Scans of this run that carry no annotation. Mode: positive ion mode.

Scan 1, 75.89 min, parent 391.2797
113.1382; 25.6 / 148.9817; 84.5 / 167.0007; 14.0
259.8838; 1.7 / 261.0395; 25.5 / 277.9673; 2.0
279.1189; 100.0 / 331.1919; 1.8 / 373.3524; 7.9
374.2633; 1.7

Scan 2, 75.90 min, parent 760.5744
183.9759; 100.0 / 281.0571; 1.7 / 505.1688; 1.7
547.3732; 3.2 / 619.6197; 5.8 / 700.5500; 2.1
702.7034; 5.5 / 742.0579; 2.5 / 742.7448; 7.4
743.6100; 5.7

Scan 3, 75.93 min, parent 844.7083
184.0356; 100.0 / 185.1238; 4.4 / 290.3042; 4.7
659.7491; 10.9 / 720.7748; 5.2 / 784.7496; 8.4
786.6655; 6.8 / 809.1929; 5.5 / 826.3781; 13.2
827.0751; 14.4

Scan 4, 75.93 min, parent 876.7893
95.0844; 12.6 / 97.1001; 7.7 / 109.0998; 11.0
121.0994; 7.0 / 146.9798; 8.3 / 184.0706; 61.1
265.2494; 16.3 / 577.5101; 100.0 / 603.5255; 45.1
817.5900; 7.6

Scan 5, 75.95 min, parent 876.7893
575.5836; 6.9 / 577.5130; 100.0 / 578.6180; 4.4
579.5457; 5.4 / 603.5736; 39.9 / 605.7031; 5.8
816.7572; 2.9 / 817.7045; 15.0 / 858.9424; 3.8
859.8234; 18.5

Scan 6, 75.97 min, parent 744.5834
184.0074; 77.4 / 504.3212; 4.9 / 603.5640; 100.0
684.4553; 2.2 / 685.6621; 3.6 / 710.8177; 1.9
725.7969; 4.3 / 726.6560; 10.2 / 727.6238; 5.3
734.1429; 1.8

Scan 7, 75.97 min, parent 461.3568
95.0841; 9.3 / 109.0995; 12.1 / 123.1148; 10.7
133.0997; 8.5 / 149.0211; 54.4 / 179.0259; 10.5
222.9728; 100.0 / 223.9747; 36.6 / 224.9754; 25.4
459.1849; 17.5

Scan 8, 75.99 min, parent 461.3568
99.1033; 13.0 / 141.0572; 25.3 / 155.0995; 19.1
289.0635; 23.6 / 303.2437; 30.2 / 401.2265; 26.0
403.2685; 48.6 / 405.2197; 12.9 / 443.3153; 100.0
444.3261; 32.8

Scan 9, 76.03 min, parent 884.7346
183.9793; 100.0 / 410.4099; 4.2 / 599.5722; 4.7
618.5411; 4.6 / 660.7386; 5.1 / 772.7378; 4.9
824.4369; 6.0 / 825.2953; 4.5 / 866.6252; 18.8
867.8298; 9.4

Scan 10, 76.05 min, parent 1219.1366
772.6061; 19.5 / 918.0077; 100.0 / 1159.1125; 24.4
1175.9349; 21.7 / 1178.3005; 25.9 / 1183.2200; 21.5
1199.3079; 17.6 / 1201.2494; 17.8 / 1202.1387; 19.2
1217.4075; 17.4

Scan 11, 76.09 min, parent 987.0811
390.0912; 10.6 / 424.0950; 16.0 / 425.1133; 9.3
603.6676; 30.3 / 687.7471; 91.7 / 713.8524; 10.2
926.8842; 11.2 / 968.6802; 16.9 / 969.8997; 100.0
978.0444; 10.6

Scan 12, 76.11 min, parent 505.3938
411.4212; 11.9 / 429.4002; 9.4 / 445.2100; 41.0
446.2536; 9.4 / 447.3049; 41.4 / 461.3109; 9.0
469.3440; 22.0 / 487.4292; 100.0 / 488.3674; 68.0
496.6833; 54.4

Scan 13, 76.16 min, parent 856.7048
184.0061; 100.0 / 184.7846; 1.5 / 588.4844; 1.9
592.5496; 1.8 / 673.7632; 1.2 / 797.8921; 1.1
838.1274; 1.5 / 838.8988; 2.5

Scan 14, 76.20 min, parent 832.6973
184.0242; 100.0 / 184.9955; 28.9 / 186.1373; 5.7
443.8813; 2.7 / 533.4866; 3.1 / 650.4702; 3.4
773.6117; 6.4 / 802.9309; 5.4 / 804.7593; 2.8
814.8226; 9.1

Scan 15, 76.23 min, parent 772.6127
183.9900; 100.0 / 480.3150; 2.4 / 631.5685; 6.2
712.7684; 3.7 / 713.6344; 2.9 / 714.7925; 4.5
729.4845; 5.2 / 750.4116; 2.8 / 754.6188; 6.4
755.4528; 3.8

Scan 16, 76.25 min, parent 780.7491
146.9792; 94.2 / 163.8484; 28.4 / 184.0710; 100.0
266.9884; 31.1 / 294.9939; 29.7 / 303.3339; 34.8
540.2836; 36.5 / 575.4801; 38.1 / 616.2301; 29.1
644.1981; 28.8

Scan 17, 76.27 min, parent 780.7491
253.2677; 8.0 / 392.3990; 13.6 / 579.5508; 7.8
597.6584; 10.7 / 721.5698; 100.0 / 722.8295; 13.7
737.6587; 19.0 / 756.5723; 10.1 / 762.6445; 19.3
763.4036; 19.1

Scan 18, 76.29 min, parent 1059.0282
776.7079; 35.0 / 778.9954; 39.6 / 971.3730; 33.3
998.4121; 27.4 / 999.2570; 36.2 / 1018.0959; 88.9
1023.2745; 43.8 / 1031.1527; 44.6 / 1040.9431; 100.0
1043.4032; 68.2

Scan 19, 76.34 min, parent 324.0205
207.0712; 5.1 / 261.2915; 3.5 / 263.2726; 16.4
263.9830; 100.0 / 264.9615; 52.0 / 279.2264; 3.9
282.3095; 6.0 / 305.2849; 14.8 / 306.1318; 30.8
307.1749; 7.4

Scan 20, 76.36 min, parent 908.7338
184.0686; 100.0 / 607.8749; 27.4 / 625.5664; 20.7
627.6390; 21.4 / 723.5492; 29.6 / 848.8383; 56.2
849.7627; 90.5 / 850.6375; 17.0 / 890.6150; 29.8
891.6571; 19.5

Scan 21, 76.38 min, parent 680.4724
434.2079; 10.1 / 568.6189; 9.9 / 619.9115; 10.2
620.5572; 13.3 / 624.3976; 51.7 / 631.5953; 7.9
634.5338; 9.0 / 647.8261; 9.7 / 662.5067; 100.0
663.5324; 82.9

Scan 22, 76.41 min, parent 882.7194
184.0147; 100.0 / 599.5915; 14.3 / 616.6497; 7.2
625.8452; 4.0 / 626.6512; 3.9 / 770.8688; 4.8
822.7937; 10.3 / 823.7902; 13.3 / 864.7355; 7.6
865.8923; 3.8

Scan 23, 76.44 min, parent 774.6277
184.0028; 100.0 / 463.4226; 1.6 / 716.7336; 2.6
731.6791; 7.1 / 744.9390; 3.3 / 752.2780; 1.5
756.6819; 9.6 / 757.7588; 1.6 / 759.4550; 2.1
766.1959; 1.8

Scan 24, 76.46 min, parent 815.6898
184.0398; 100.0 / 185.0595; 7.4 / 414.3335; 6.9
537.4468; 3.7 / 559.7660; 5.2 / 779.7699; 4.0
783.3644; 4.1 / 797.8066; 41.8 / 798.5638; 4.6
807.3643; 8.8

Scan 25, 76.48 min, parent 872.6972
183.9974; 100.0 / 464.4625; 9.0 / 575.5654; 6.5
601.5327; 6.3 / 687.7753; 20.1 / 760.9655; 6.2
811.7699; 8.6 / 854.1141; 11.7 / 855.5256; 48.4
863.4657; 7.2

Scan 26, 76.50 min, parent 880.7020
184.0585; 21.2 / 579.7043; 5.1 / 599.5162; 3.6
675.8182; 3.9 / 820.9233; 12.6 / 821.7347; 100.0
822.5750; 3.1 / 845.9116; 3.2 / 862.7408; 8.0
864.0878; 3.9

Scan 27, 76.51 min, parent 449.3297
290.1733; 13.7 / 291.3169; 19.3 / 389.1767; 78.8
391.2920; 31.5 / 406.2675; 14.0 / 407.8891; 17.2
413.4906; 16.1 / 414.2840; 14.6 / 431.4038; 100.0
432.2894; 45.0

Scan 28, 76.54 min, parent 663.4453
439.1970; 13.0 / 495.2588; 100.0 / 551.3201; 71.3
607.3818; 18.8 / 663.4487; 1.8

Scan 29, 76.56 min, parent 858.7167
183.9933; 100.0 / 184.9590; 7.7 / 186.0382; 2.8
589.6368; 1.0 / 594.7109; 2.4 / 602.2181; 1.5
675.8242; 3.3 / 717.9298; 1.8 / 840.6005; 5.8
841.6749; 6.7

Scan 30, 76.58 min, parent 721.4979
184.0166; 100.0 / 185.0918; 7.2 / 660.7617; 2.3
661.5609; 6.5 / 679.3262; 2.4 / 686.6160; 2.2
702.9115; 5.5 / 703.6067; 16.6 / 704.6519; 6.2
712.3669; 2.3

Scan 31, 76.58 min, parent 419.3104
95.0839; 8.5 / 109.0994; 9.8 / 117.0679; 6.7
123.0788; 6.0 / 135.0787; 20.8 / 149.0211; 100.0
207.9740; 6.5 / 275.9731; 5.6 / 360.8358; 8.7
361.1666; 9.9

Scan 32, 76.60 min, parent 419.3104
85.1027; 8.6 / 127.1499; 34.4 / 149.0228; 12.7
275.0551; 100.0 / 293.0794; 30.1 / 320.9828; 3.7
359.1974; 8.7 / 360.2384; 3.4 / 401.3387; 36.3
402.3647; 18.5

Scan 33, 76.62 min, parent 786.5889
184.0197; 100.0 / 418.3781; 3.1 / 448.2722; 4.4
586.7109; 3.2 / 628.6422; 3.4 / 702.4929; 3.6
727.8760; 5.2 / 743.4751; 3.3 / 754.6440; 3.2
768.6248; 20.7

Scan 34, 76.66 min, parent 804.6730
184.0054; 100.0 / 185.1077; 3.8 / 298.1525; 1.9
549.4095; 2.4 / 566.5669; 2.3 / 591.5756; 5.7
663.6080; 2.4 / 761.5254; 1.5 / 786.7744; 5.1
787.8876; 4.8

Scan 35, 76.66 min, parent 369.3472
95.0844; 8.2 / 109.0998; 10.2 / 135.1149; 15.1
147.1147; 18.4 / 149.1303; 9.3 / 161.1302; 17.9
175.1455; 9.6 / 243.2072; 8.4 / 327.0734; 23.5
369.3466; 100.0

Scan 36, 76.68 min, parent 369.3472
147.1391; 40.7 / 161.1275; 56.8 / 203.2391; 48.4
233.2255; 62.7 / 243.2482; 100.0 / 259.2274; 53.1
273.3012; 45.7 / 287.2734; 65.7 / 327.1295; 70.3
351.2109; 74.9

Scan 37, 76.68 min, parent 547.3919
95.0845; 2.3 / 120.9942; 2.1 / 133.0840; 10.1
166.0907; 2.1 / 177.1092; 2.2 / 193.0098; 11.3
263.0151; 8.1 / 291.2297; 1.9 / 292.2321; 4.1
305.1338; 100.0

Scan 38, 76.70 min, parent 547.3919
305.0898; 100.0 / 323.1271; 23.5 / 417.3831; 4.3
435.2204; 55.6 / 487.3506; 4.3 / 489.2536; 4.4
511.4951; 4.6 / 529.3749; 24.5 / 530.3743; 46.7
538.7560; 7.8

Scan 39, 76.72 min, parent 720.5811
184.0129; 100.0 / 185.0423; 2.2 / 579.6559; 5.3
594.4104; 1.6 / 660.3663; 2.8 / 662.0112; 2.8
702.2051; 9.9 / 702.8306; 6.1 / 703.5979; 3.5
711.4219; 4.3

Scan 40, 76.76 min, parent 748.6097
184.0333; 100.0 / 185.1174; 6.6 / 364.2465; 14.5
385.3773; 5.7 / 607.6829; 5.8 / 688.4471; 3.1
690.6077; 2.8 / 718.7249; 2.7 / 730.5271; 10.7
731.6141; 5.9

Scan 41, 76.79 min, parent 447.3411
141.0378; 39.4 / 149.0023; 3.3 / 286.7505; 1.9
289.0782; 100.0 / 307.2319; 26.9 / 387.2462; 3.5
389.2470; 1.7 / 429.2615; 18.4 / 430.2294; 6.0
438.5310; 2.3

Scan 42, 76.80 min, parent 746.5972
184.0039; 100.0 / 184.9448; 3.7 / 547.3322; 7.4
604.7499; 1.6 / 605.6207; 19.1 / 703.5676; 4.3
710.2256; 1.3 / 727.8777; 3.9 / 728.7035; 3.0
729.5609; 4.4

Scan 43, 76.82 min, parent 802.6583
184.0112; 100.0 / 184.9120; 1.9 / 661.7225; 2.6
741.2017; 3.0 / 742.7028; 1.6 / 758.3384; 1.7
759.7107; 4.3 / 767.1694; 2.7 / 784.6835; 10.0
785.3510; 1.9

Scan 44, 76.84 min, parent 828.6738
183.9703; 100.0 / 499.3634; 2.2 / 588.4781; 3.6
621.6492; 2.3 / 768.6576; 6.1 / 769.7493; 11.8
771.9846; 2.6 / 795.8462; 2.8 / 810.4945; 10.1
811.5674; 7.8

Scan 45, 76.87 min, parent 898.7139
183.9891; 88.4 / 490.5121; 12.8 / 599.5955; 17.6
601.6513; 15.0 / 786.9497; 11.4 / 839.7081; 18.9
863.2124; 11.7 / 880.9613; 28.9 / 881.7762; 100.0
889.9388; 14.5

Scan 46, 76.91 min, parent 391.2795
113.0534; 23.2 / 148.9836; 74.9 / 166.9361; 13.2
259.7838; 1.1 / 261.0566; 21.9 / 279.1079; 100.0
331.1518; 2.4 / 333.0725; 1.2 / 373.1989; 7.3
374.1855; 2.4

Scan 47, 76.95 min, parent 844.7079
184.0487; 100.0 / 464.3318; 13.0 / 659.8060; 5.0
720.6519; 9.8 / 785.2120; 6.0 / 787.4258; 5.3
808.1171; 9.5 / 816.8505; 5.0 / 826.1250; 4.6
826.8846; 8.2

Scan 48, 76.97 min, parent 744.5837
184.0110; 62.0 / 603.5435; 100.0 / 604.5774; 3.1
684.7313; 4.4 / 686.0632; 2.4 / 709.5007; 2.0
725.9197; 6.8 / 726.6184; 6.9 / 727.4608; 7.5
735.1415; 3.8

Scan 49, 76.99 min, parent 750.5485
184.0709; 94.3 / 361.3005; 27.0 / 364.2791; 69.5
387.3575; 39.2 / 390.4288; 100.0 / 609.6649; 31.0
692.1088; 57.4 / 707.5863; 43.5 / 731.9171; 37.1
732.7817; 44.7

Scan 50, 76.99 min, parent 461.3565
95.0845; 7.6 / 121.0990; 7.2 / 137.9989; 13.6
149.0213; 63.8 / 161.9975; 8.8 / 179.0237; 12.5
222.9735; 100.0 / 223.9754; 33.3 / 224.9762; 17.2
459.1817; 18.6

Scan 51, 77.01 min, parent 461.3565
289.1778; 41.9 / 303.1654; 42.9 / 307.2143; 16.9
321.1811; 19.6 / 401.2508; 52.6 / 403.2646; 21.4
405.3201; 20.4 / 419.3075; 18.4 / 443.4509; 100.0
444.2897; 30.7

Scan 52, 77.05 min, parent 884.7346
184.0173; 100.0 / 185.0415; 3.2 / 599.6042; 2.1
603.9417; 1.8 / 617.6685; 1.9 / 701.8462; 3.7
824.7062; 3.4 / 866.1271; 2.9 / 867.6183; 7.3
868.6779; 2.2

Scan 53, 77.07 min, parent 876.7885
95.0843; 18.2 / 97.0999; 11.1 / 109.0997; 12.5
123.1151; 10.6 / 146.9796; 16.0 / 184.0705; 80.4
265.2484; 17.1 / 577.5102; 100.0 / 603.5252; 50.3
817.5968; 13.1

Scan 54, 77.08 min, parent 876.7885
549.6690; 3.8 / 575.5947; 3.7 / 577.6105; 100.0
579.7648; 6.0 / 603.6234; 39.8 / 605.6681; 3.8
816.8323; 4.2 / 817.7491; 34.2 / 858.7615; 3.6
859.8745; 24.9

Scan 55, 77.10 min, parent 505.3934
444.3989; 8.3 / 445.1779; 13.9 / 446.2276; 9.0
447.2626; 40.3 / 461.4697; 16.6 / 469.4372; 15.8
487.4139; 100.0 / 488.3125; 50.8 / 496.4205; 23.4
497.0414; 8.5

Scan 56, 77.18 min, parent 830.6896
183.9818; 100.0 / 647.6387; 1.3 / 689.7832; 1.8
812.6604; 3.3

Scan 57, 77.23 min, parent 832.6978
184.0349; 100.0 / 184.9507; 21.5 / 186.0643; 9.9
649.7854; 4.9 / 661.4867; 2.8 / 772.5334; 6.2
773.5558; 7.4 / 800.6692; 3.3 / 814.6718; 7.7
815.4749; 5.1

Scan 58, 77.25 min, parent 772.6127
184.0304; 100.0 / 184.8562; 1.7 / 504.4159; 4.6
508.5816; 1.6 / 589.6943; 1.9 / 713.5757; 2.5
729.6720; 10.8 / 754.6816; 6.8 / 755.5547; 5.3
763.5891; 2.2

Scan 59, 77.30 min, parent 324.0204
138.0432; 2.7 / 263.9352; 100.0 / 264.8818; 39.5
265.9908; 4.7 / 279.1694; 2.3 / 282.1644; 3.4
295.2480; 3.3 / 296.3029; 2.3 / 306.2097; 15.8
307.1559; 5.7

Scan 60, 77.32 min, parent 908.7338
183.9898; 44.3 / 607.5848; 18.6 / 625.6309; 15.0
725.9071; 19.6 / 740.4894; 8.5 / 796.8832; 17.8
848.8279; 39.1 / 849.7917; 100.0 / 850.7423; 14.2
891.6334; 26.7

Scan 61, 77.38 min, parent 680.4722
311.2518; 10.7 / 554.2703; 6.2 / 581.4371; 6.2
620.2302; 6.0 / 624.5549; 40.0 / 648.5164; 12.7
649.1935; 10.0 / 662.4867; 100.0 / 663.5806; 50.1
664.2441; 11.3

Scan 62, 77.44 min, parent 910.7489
184.0587; 97.5 / 393.2768; 25.5 / 627.6511; 39.8
628.9174; 32.8 / 798.8838; 30.5 / 850.4163; 53.8
851.5410; 97.9 / 852.6808; 100.0 / 892.8141; 82.3
893.7919; 46.1

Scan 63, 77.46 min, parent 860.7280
184.0112; 100.0 / 185.1463; 20.3 / 186.1227; 9.0
578.6301; 4.2 / 604.4916; 5.0 / 800.7041; 6.1
801.5989; 5.8 / 842.2754; 8.0 / 842.9897; 13.1
843.7366; 20.6

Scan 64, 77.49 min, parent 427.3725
95.0844; 5.8 / 101.0584; 71.4 / 111.0426; 100.0
121.0994; 8.1 / 129.0529; 32.3 / 139.1096; 6.7
185.1149; 7.3 / 312.9184; 15.2 / 324.3206; 7.6
330.9570; 6.4

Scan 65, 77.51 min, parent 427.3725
111.0976; 3.1 / 129.0718; 11.8 / 185.1120; 4.1
269.1521; 100.0 / 287.1816; 19.6 / 315.2168; 8.5
367.1735; 5.9 / 369.2417; 3.7 / 409.3308; 14.1
410.2613; 7.3

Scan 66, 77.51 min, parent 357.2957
95.0845; 8.5 / 109.0994; 9.0 / 115.0374; 100.0
224.9772; 9.8 / 285.0074; 9.8 / 287.0034; 43.6
296.9173; 11.1 / 315.1640; 9.0 / 332.9310; 13.6
339.2574; 9.4

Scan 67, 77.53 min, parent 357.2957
115.0015; 42.7 / 133.0097; 23.1 / 227.0912; 16.3
245.1514; 77.1 / 265.2272; 25.0 / 297.1641; 36.9
314.7584; 22.9 / 322.2317; 15.1 / 339.2402; 100.0
340.2628; 26.3

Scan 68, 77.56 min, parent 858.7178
184.0103; 100.0 / 185.0111; 5.8 / 186.0757; 3.0
594.6467; 1.0 / 601.8267; 1.6 / 840.9205; 3.2
841.7588; 2.9

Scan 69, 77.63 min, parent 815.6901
184.0371; 100.0 / 185.1869; 8.9 / 476.4014; 6.6
559.4252; 10.6 / 625.8293; 5.4 / 769.5880; 10.7
772.4784; 6.0 / 783.7412; 4.8 / 797.7163; 68.8
798.7705; 23.4

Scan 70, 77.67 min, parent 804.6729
183.9504; 100.0 / 185.0553; 2.8 / 566.8101; 2.3
591.2289; 3.4 / 618.5227; 2.4 / 720.6023; 1.4
761.4678; 1.6 / 773.3271; 1.5 / 786.5703; 5.7
787.6232; 3.0

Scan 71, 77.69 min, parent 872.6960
184.0344; 100.0 / 184.9817; 6.7 / 464.5154; 7.2
490.4886; 5.4 / 575.6469; 7.7 / 812.3131; 11.5
813.6233; 14.0 / 837.5447; 6.3 / 854.4027; 21.5
855.7416; 23.4

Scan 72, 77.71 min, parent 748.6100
183.9917; 100.0 / 185.0891; 7.2 / 186.1342; 3.5
364.2191; 12.2 / 385.3429; 3.5 / 390.3130; 2.1
607.6716; 4.8 / 688.5247; 2.5 / 705.5952; 3.1
730.6781; 9.2

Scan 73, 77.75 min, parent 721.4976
183.9776; 100.0 / 185.0648; 12.3 / 595.5654; 2.8
661.6472; 8.4 / 663.2280; 5.8 / 677.3663; 5.7
689.4674; 4.1 / 702.6399; 5.7 / 703.6176; 11.5
704.5432; 7.9

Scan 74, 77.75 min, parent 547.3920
109.0999; 2.5 / 133.0840; 10.2 / 177.1105; 2.3
193.0099; 12.9 / 248.2039; 2.5 / 263.0145; 9.0
291.2269; 3.8 / 292.2325; 2.7 / 305.1338; 100.0
467.2127; 3.5

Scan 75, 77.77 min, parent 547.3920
305.1337; 100.0 / 323.1147; 18.2 / 417.2544; 7.6
435.2375; 54.4 / 487.3285; 7.0 / 489.2477; 9.0
503.3850; 3.6 / 528.4630; 3.4 / 529.5483; 26.4
530.4107; 42.4

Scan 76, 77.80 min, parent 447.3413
99.0717; 11.5 / 141.1295; 56.5 / 148.9812; 5.7
289.0619; 100.0 / 307.1364; 45.4 / 387.3561; 6.3
389.0709; 7.8 / 429.4379; 16.2 / 430.3997; 10.1
447.3443; 30.3

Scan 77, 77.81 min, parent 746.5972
183.9897; 100.0 / 184.9693; 2.3 / 547.3427; 7.2
605.5649; 28.7 / 686.4240; 1.7 / 703.6378; 4.1
727.7145; 1.0 / 728.6692; 3.6 / 729.6388; 2.5

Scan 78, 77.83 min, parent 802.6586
183.9700; 100.0 / 184.9346; 2.8 / 661.7352; 2.0
739.6980; 2.1 / 742.5221; 3.7 / 744.1479; 1.8
758.7120; 1.8 / 759.5885; 4.6 / 784.7521; 6.5
785.6272; 2.0

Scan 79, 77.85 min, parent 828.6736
184.0039; 100.0 / 185.0250; 2.8 / 572.6919; 4.0
600.6255; 2.8 / 687.8474; 3.3 / 769.7155; 8.7
784.6958; 3.1 / 810.2683; 2.4 / 810.8943; 8.5
811.7007; 5.9

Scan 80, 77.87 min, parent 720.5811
184.0009; 100.0 / 184.9462; 3.7 / 579.6885; 4.3
580.5703; 4.1 / 660.0684; 3.1 / 678.1785; 2.5
684.8342; 2.6 / 702.5251; 10.8 / 703.5731; 3.7
711.7161; 2.4

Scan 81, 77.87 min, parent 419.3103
109.0999; 5.9 / 117.0682; 8.5 / 135.0788; 22.0
149.0212; 100.0 / 205.9597; 4.9 / 288.0288; 4.4
349.9740; 4.5 / 360.8340; 25.7 / 361.1674; 10.6
419.3106; 22.5

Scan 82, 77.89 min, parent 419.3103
85.0830; 7.0 / 127.0387; 41.9 / 149.0285; 16.0
275.0864; 100.0 / 293.0866; 33.1 / 358.9514; 12.6
361.1729; 11.9 / 383.2307; 5.9 / 401.2997; 26.6
402.3311; 15.4

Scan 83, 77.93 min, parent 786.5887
184.0109; 100.0 / 324.1948; 2.3 / 392.3853; 6.2
395.4867; 2.8 / 690.2988; 2.4 / 726.5648; 3.2
727.5670; 6.0 / 768.5946; 12.4 / 769.6122; 13.0
777.5592; 5.6

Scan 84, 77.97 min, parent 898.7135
184.0760; 97.0 / 492.5467; 10.4 / 597.6101; 10.2
599.6312; 17.7 / 601.5886; 31.6 / 838.2252; 11.0
838.9882; 13.5 / 839.7642; 20.4 / 880.7324; 61.6
881.7859; 100.0

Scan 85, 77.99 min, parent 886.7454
184.0764; 100.0 / 185.0408; 11.2 / 186.0720; 7.9
602.1110; 12.8 / 728.8191; 7.7 / 812.7957; 13.0
826.8225; 22.6 / 868.2941; 8.9 / 868.9895; 28.2
869.8804; 16.0

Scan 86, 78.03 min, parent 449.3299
141.1225; 11.2 / 290.1834; 16.7 / 291.1425; 12.8
389.1587; 44.1 / 391.1786; 37.5 / 405.2802; 17.9
413.4518; 19.2 / 417.7202; 9.3 / 431.3026; 100.0
432.2189; 29.8

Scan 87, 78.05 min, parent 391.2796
113.0888; 25.3 / 148.9659; 85.2 / 167.0730; 19.4
261.0030; 20.9 / 279.1098; 100.0 / 331.0954; 2.4
333.1066; 2.6 / 363.4383; 2.3 / 373.3075; 11.7
374.2380; 3.3

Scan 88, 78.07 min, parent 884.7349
183.9965; 100.0 / 185.0497; 5.9 / 504.5438; 3.1
620.5588; 2.1 / 701.8383; 3.2 / 824.6193; 3.9
825.7909; 2.7 / 866.9340; 8.0 / 867.8623; 2.2
869.2988; 1.9

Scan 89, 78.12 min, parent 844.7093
184.0673; 100.0 / 462.4663; 4.2 / 464.4668; 11.8
600.4951; 4.8 / 699.6782; 4.6 / 721.8174; 4.6
784.5449; 5.0 / 803.3892; 4.8 / 826.8386; 5.5
827.6447; 8.4

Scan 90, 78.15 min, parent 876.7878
95.0843; 14.9 / 109.0997; 11.3 / 135.1150; 8.4
146.9794; 18.9 / 184.0704; 100.0 / 185.0739; 9.7
265.2487; 15.7 / 577.5101; 95.1 / 603.5244; 43.6
817.5966; 19.2

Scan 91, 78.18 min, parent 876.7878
575.5502; 5.4 / 577.5650; 100.0 / 579.7716; 6.9
603.6801; 37.1 / 605.6826; 5.9 / 621.4908; 5.0
817.6707; 53.0 / 818.7543; 4.9 / 858.6478; 7.9
859.8022; 21.7

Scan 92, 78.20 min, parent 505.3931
369.3784; 10.7 / 391.8263; 8.6 / 445.2147; 49.4
446.1353; 19.6 / 447.3661; 41.3 / 461.4832; 9.4
470.4151; 8.6 / 487.4437; 100.0 / 488.4005; 51.6
496.8874; 33.7

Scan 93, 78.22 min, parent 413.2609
269.1992; 13.1 / 301.1060; 100.0 / 313.2720; 10.2
339.2027; 9.6 / 353.1200; 30.0 / 354.9129; 21.9
371.2201; 14.2 / 377.2274; 9.3 / 395.2661; 57.1
396.2302; 13.1

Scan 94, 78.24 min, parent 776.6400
183.9682; 100.0 / 185.2007; 12.4 / 309.2123; 5.6
390.2199; 10.9 / 392.3809; 9.3 / 591.4079; 20.9
635.6293; 8.0 / 733.6235; 20.2 / 758.5828; 24.6
759.4625; 8.4

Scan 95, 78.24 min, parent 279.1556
95.0843; 33.4 / 109.0996; 30.8 / 149.0211; 100.0
201.0435; 54.0 / 205.9706; 30.1 / 206.9705; 25.6
207.9724; 24.6 / 219.0390; 35.8 / 222.9734; 29.2
261.1570; 27.7

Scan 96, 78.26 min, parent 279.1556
149.0654; 29.4 / 155.1663; 13.0 / 167.0905; 12.3
183.1324; 27.1 / 205.0091; 56.2 / 219.0793; 23.2
235.2220; 15.6 / 243.2365; 16.7 / 261.1187; 100.0
262.1351; 14.9

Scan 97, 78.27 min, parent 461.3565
109.0995; 8.3 / 137.9985; 20.7 / 149.0210; 53.3
179.0243; 34.4 / 222.9731; 100.0 / 223.9743; 29.0
224.9753; 23.0 / 403.2253; 12.1 / 459.1867; 15.0
461.3624; 12.0

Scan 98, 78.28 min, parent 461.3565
289.2054; 35.8 / 303.2254; 16.3 / 307.1971; 12.1
321.2622; 9.3 / 399.2481; 8.7 / 401.1092; 32.8
403.0624; 100.0 / 405.3210; 12.1 / 443.4144; 91.6
444.2868; 32.2

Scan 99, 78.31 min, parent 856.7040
184.0378; 100.0 / 508.4561; 1.6 / 588.5157; 1.7
592.4745; 1.6 / 599.6469; 1.1 / 673.6978; 1.7
715.7960; 1.1 / 796.7954; 1.7 / 797.8749; 2.0
838.7698; 1.8

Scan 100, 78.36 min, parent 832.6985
184.0065; 100.0 / 185.0536; 19.3 / 186.1008; 2.9
355.1406; 6.6 / 576.8530; 3.7 / 593.7168; 3.1
649.7255; 6.7 / 799.9932; 4.0 / 814.7401; 8.8
815.7849; 6.1

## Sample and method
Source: Homo sapiens
Instrument: LTQ Orbitrap Velos
Treatment: pandemic H1N1 influenza virus (Cal04)
Material: cultured lung cells, lipid extract
Extract: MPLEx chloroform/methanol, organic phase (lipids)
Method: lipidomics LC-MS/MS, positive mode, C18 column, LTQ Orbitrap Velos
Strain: Calu-3
Time: 24 h
Project: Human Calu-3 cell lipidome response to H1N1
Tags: omics, lipidomics, H7N9
MassIVE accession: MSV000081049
